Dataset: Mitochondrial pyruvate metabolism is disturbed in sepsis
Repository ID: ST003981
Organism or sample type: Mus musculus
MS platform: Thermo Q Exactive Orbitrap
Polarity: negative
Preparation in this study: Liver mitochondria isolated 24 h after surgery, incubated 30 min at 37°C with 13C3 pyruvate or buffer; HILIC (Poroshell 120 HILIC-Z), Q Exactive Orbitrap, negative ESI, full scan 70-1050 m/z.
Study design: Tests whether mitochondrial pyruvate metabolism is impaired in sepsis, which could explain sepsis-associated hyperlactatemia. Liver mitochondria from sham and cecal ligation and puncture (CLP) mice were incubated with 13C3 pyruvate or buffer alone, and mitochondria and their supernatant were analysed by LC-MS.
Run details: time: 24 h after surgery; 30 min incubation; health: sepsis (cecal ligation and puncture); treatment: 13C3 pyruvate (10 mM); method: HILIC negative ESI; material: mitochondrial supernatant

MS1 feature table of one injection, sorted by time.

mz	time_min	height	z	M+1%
133.924	28.34	3.2e5	-	-
165.128	28.35	3.2e5	-	-
371.253	28.36	3.4e6	1	23
183.139	28.38	1.0e6	-	-
371.326	28.39	4.7e6	1	23
464.320	28.39	3.9e5	-	-
298.237	28.39	3.0e5	-	-
484.411	28.40	6.4e5	-	-
251.152	28.40	6.5e5	-	-
185.154	28.41	2.6e6	-	-
374.264	28.41	3.2e5	-	-
491.312	28.41	3.1e5	-	-
314.232	28.42	8.7e5	-	-
145.014	28.42	3.1e5	-	-
358.258	28.43	3.6e6	1	20
169.017	28.43	1.9e6	-	-
108.996	28.43	1.6e6	-	-
407.290	28.43	1.5e6	1	26
387.240	28.43	5.2e5	-	-
818.582	28.43	3.7e5	-	-
401.256	28.43	3.3e5	-	-
284.149	28.43	3.2e5	-	-
426.304	28.44	6.7e5	-	-
123.081	28.44	4.5e5	-	-
214.081	28.45	3.3e5	-	-
425.300	28.47	2.7e6	-	-
392.363	28.47	6.7e5	-	-
467.312	28.48	5.3e5	-	-
326.241	28.48	3.5e5	-	-
355.294	28.49	6.9e5	-	-
326.221	28.49	5.0e5	-	-
304.185	28.49	4.4e5	-	-
222.149	28.50	1.1e6	-	-
479.385	28.50	3.7e5	-	-
186.158	28.50	3.6e5	-	-
428.312	28.50	3.0e5	-	-
328.239	28.51	1.1e6	-	-
272.222	28.51	4.6e5	-	-
452.385	28.51	4.1e5	-	-
393.274	28.52	1.7e6	1	24
